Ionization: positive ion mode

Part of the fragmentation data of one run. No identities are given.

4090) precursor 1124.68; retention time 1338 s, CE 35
| m/z | rel. int. |
|---|---|
| 994.59 | 6 |
| 995.63 | 8 |
| 1038.69 | 5 |
| 1065.68 | 83 |
| 1066.64 | 100 |
| 1105.67 | 17 |
| 1106.66 | 23 |

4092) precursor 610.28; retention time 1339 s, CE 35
| m/z | rel. int. |
|---|---|
| 195.11 | 15 |
| 236.12 | 8 |
| 365.19 | 11 |
| 366.21 | 6 |
| 368.27 | 10 |
| 397.21 | 100 |
| 398.20 | 26 |
| 436.25 | 13 |
| 448.22 | 99 |
| 449.24 | 29 |
| 577.26 | 22 |
| 578.25 | 10 |

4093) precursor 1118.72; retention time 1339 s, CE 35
| m/z | rel. int. |
|---|---|
| 515.80 | 22 |
| 673.19 | 9 |
| 762.07 | 8 |
| 808.73 | 38 |
| 877.55 | 14 |
| 893.28 | 6 |
| 894.36 | 9 |
| 901.17 | 30 |
| 956.08 | 34 |
| 1086.32 | 100 |
| 1090.75 | 16 |
| 1096.92 | 22 |
| 1101.21 | 22 |

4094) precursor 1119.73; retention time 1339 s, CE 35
| m/z | rel. int. |
|---|---|
| 471.02 | 4 |
| 512.51 | 28 |
| 547.56 | 8 |
| 586.22 | 17 |
| 817.25 | 12 |
| 894.11 | 6 |
| 939.13 | 9 |
| 954.16 | 5 |
| 1032.94 | 31 |
| 1077.90 | 58 |
| 1083.44 | 27 |
| 1085.24 | 30 |
| 1101.04 | 100 |

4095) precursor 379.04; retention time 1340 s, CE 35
| m/z | rel. int. |
|---|---|
| 309.96 | 30 |
| 310.96 | 100 |

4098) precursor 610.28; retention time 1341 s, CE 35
| m/z | rel. int. |
|---|---|
| 195.13 | 15 |
| 236.23 | 6 |
| 365.19 | 13 |
| 368.14 | 14 |
| 397.22 | 97 |
| 398.24 | 26 |
| 436.10 | 13 |
| 448.23 | 100 |
| 449.24 | 25 |
| 577.23 | 24 |
| 578.30 | 9 |
| 592.27 | 4 |

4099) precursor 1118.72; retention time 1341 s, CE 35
| m/z | rel. int. |
|---|---|
| 642.24 | 53 |
| 894.05 | 35 |
| 945.62 | 88 |
| 956.22 | 100 |
| 1005.57 | 64 |
| 1100.15 | 69 |

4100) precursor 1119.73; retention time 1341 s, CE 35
| m/z | rel. int. |
|---|---|
| 312.37 | 52 |
| 704.39 | 21 |
| 730.03 | 64 |
| 795.46 | 58 |
| 837.58 | 71 |
| 863.49 | 18 |
| 929.98 | 100 |
| 1003.70 | 24 |
| 1010.99 | 16 |
| 1026.54 | 28 |
| 1055.14 | 89 |
| 1100.94 | 89 |

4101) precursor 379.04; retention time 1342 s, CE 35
| m/z | rel. int. |
|---|---|
| 310.03 | 35 |
| 310.97 | 100 |

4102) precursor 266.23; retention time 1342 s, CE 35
| m/z | rel. int. |
|---|---|
| 166.01 | 12 |
| 166.93 | 4 |
| 174.19 | 7 |
| 195.12 | 8 |
| 201.95 | 46 |
| 237.93 | 100 |
| 248.93 | 62 |
| 250.15 | 5 |
| 251.07 | 23 |
| 256.93 | 5 |

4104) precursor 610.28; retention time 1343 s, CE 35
| m/z | rel. int. |
|---|---|
| 195.17 | 17 |
| 236.26 | 7 |
| 365.24 | 12 |
| 366.29 | 5 |
| 368.24 | 11 |
| 397.29 | 97 |
| 398.28 | 29 |
| 436.25 | 11 |
| 437.31 | 4 |
| 448.20 | 100 |
| 449.30 | 31 |
| 577.29 | 19 |
| 578.34 | 12 |

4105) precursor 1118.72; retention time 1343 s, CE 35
| m/z | rel. int. |
|---|---|
| 392.39 | 12 |
| 502.36 | 47 |
| 610.77 | 7 |
| 662.88 | 56 |
| 666.19 | 42 |
| 667.68 | 13 |
| 825.90 | 37 |
| 862.18 | 32 |
| 877.45 | 67 |
| 925.27 | 7 |
| 939.93 | 17 |
| 971.61 | 45 |
| 1082.58 | 40 |
| 1083.58 | 20 |
| 1100.07 | 100 |

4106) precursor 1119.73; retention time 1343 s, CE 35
| m/z | rel. int. |
|---|---|
| 542.68 | 48 |
| 584.71 | 28 |
| 621.14 | 100 |
| 653.04 | 49 |
| 779.46 | 29 |
| 895.32 | 33 |
| 999.53 | 47 |
| 1005.45 | 41 |
| 1027.22 | 96 |
| 1091.91 | 29 |
| 1101.19 | 35 |

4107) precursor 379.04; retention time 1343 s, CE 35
| m/z | rel. int. |
|---|---|
| 309.99 | 32 |
| 310.96 | 100 |

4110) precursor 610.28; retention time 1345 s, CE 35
| m/z | rel. int. |
|---|---|
| 195.11 | 15 |
| 236.10 | 7 |
| 365.22 | 12 |
| 366.24 | 5 |
| 368.23 | 14 |
| 397.28 | 97 |
| 398.26 | 33 |
| 436.13 | 14 |
| 448.23 | 100 |
| 449.24 | 34 |
| 577.28 | 23 |
| 578.38 | 10 |

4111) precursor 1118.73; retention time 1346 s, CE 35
| m/z | rel. int. |
|---|---|
| 672.29 | 16 |
| 1020.29 | 22 |
| 1057.42 | 35 |
| 1069.81 | 100 |
| 1100.50 | 7 |

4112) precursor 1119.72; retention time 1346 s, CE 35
| m/z | rel. int. |
|---|---|
| 428.36 | 100 |
| 452.12 | 28 |
| 775.42 | 15 |
| 786.04 | 5 |
| 859.50 | 10 |
| 871.26 | 42 |
| 896.36 | 5 |
| 956.53 | 5 |
| 962.63 | 31 |
| 1035.97 | 10 |
| 1083.57 | 22 |
| 1087.18 | 63 |
| 1101.03 | 83 |

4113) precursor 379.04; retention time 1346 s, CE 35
| m/z | rel. int. |
|---|---|
| 310.07 | 42 |
| 310.95 | 100 |

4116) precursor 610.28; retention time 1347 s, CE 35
| m/z | rel. int. |
|---|---|
| 195.11 | 14 |
| 236.17 | 7 |
| 365.24 | 12 |
| 366.27 | 5 |
| 368.25 | 11 |
| 397.25 | 99 |
| 398.22 | 31 |
| 436.17 | 16 |
| 448.23 | 100 |
| 449.28 | 26 |
| 577.25 | 24 |
| 578.34 | 9 |

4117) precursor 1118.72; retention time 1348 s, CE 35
| m/z | rel. int. |
|---|---|
| 667.70 | 74 |
| 669.25 | 21 |
| 757.07 | 88 |
| 831.25 | 76 |
| 852.10 | 71 |
| 909.26 | 51 |
| 929.33 | 37 |
| 938.21 | 78 |
| 957.26 | 53 |
| 1099.98 | 100 |
| 1106.99 | 88 |

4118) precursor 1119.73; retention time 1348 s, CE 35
| m/z | rel. int. |
|---|---|
| 667.44 | 19 |
| 757.03 | 53 |
| 818.39 | 30 |
| 902.00 | 24 |
| 939.42 | 10 |
| 956.76 | 91 |
| 963.20 | 50 |
| 964.52 | 9 |
| 1071.66 | 85 |
| 1080.65 | 70 |
| 1089.39 | 100 |

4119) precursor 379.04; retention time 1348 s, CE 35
| m/z | rel. int. |
|---|---|
| 310.03 | 35 |
| 310.97 | 100 |

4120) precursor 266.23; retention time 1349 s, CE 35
| m/z | rel. int. |
|---|---|
| 166.18 | 14 |
| 167.13 | 8 |
| 174.12 | 7 |
| 202.11 | 74 |
| 202.96 | 5 |
| 222.72 | 8 |
| 237.95 | 100 |
| 248.08 | 4 |
| 249.15 | 23 |
| 250.09 | 7 |
| 250.93 | 27 |

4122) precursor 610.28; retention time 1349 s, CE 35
| m/z | rel. int. |
|---|---|
| 195.08 | 15 |
| 236.13 | 8 |
| 365.23 | 12 |
| 366.29 | 5 |
| 368.14 | 11 |
| 397.25 | 97 |
| 398.29 | 27 |
| 436.23 | 12 |
| 448.25 | 100 |
| 449.22 | 24 |
| 577.29 | 24 |
| 578.26 | 11 |
| 592.21 | 4 |

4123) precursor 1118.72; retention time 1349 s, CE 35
| m/z | rel. int. |
|---|---|
| 552.04 | 18 |
| 597.62 | 11 |
| 671.58 | 46 |
| 746.05 | 28 |
| 794.45 | 27 |
| 880.11 | 41 |
| 888.07 | 100 |
| 889.10 | 24 |
| 893.47 | 68 |
| 894.21 | 18 |
| 956.31 | 75 |
| 1060.85 | 95 |

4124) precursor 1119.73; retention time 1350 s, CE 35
| m/z | rel. int. |
|---|---|
| 634.05 | 25 |
| 722.70 | 35 |
| 777.39 | 20 |
| 796.28 | 34 |
| 873.23 | 58 |
| 895.78 | 100 |
| 925.49 | 15 |
| 938.35 | 18 |
| 957.65 | 53 |
| 962.37 | 25 |
| 964.59 | 48 |
| 981.52 | 24 |
| 1055.40 | 49 |

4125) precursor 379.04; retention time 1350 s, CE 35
| m/z | rel. int. |
|---|---|
| 309.99 | 32 |
| 310.97 | 100 |

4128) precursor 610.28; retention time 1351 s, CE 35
| m/z | rel. int. |
|---|---|
| 195.18 | 17 |
| 236.20 | 8 |
| 365.23 | 13 |
| 366.32 | 5 |
| 368.19 | 12 |
| 397.27 | 100 |
| 398.26 | 34 |
| 436.20 | 12 |
| 448.20 | 100 |
| 449.34 | 29 |
| 577.30 | 23 |
| 578.40 | 12 |

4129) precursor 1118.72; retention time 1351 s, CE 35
| m/z | rel. int. |
|---|---|
| 666.55 | 88 |
| 702.12 | 83 |
| 750.20 | 57 |
| 776.42 | 100 |
| 839.83 | 31 |
| 894.09 | 92 |
| 956.52 | 55 |
| 1019.80 | 36 |
| 1077.46 | 72 |

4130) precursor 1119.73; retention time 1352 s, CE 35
| m/z | rel. int. |
|---|---|
| 781.45 | 30 |
| 877.51 | 44 |
| 895.09 | 59 |
| 1008.93 | 12 |
| 1033.62 | 48 |
| 1034.39 | 25 |
| 1048.38 | 100 |
| 1089.78 | 27 |
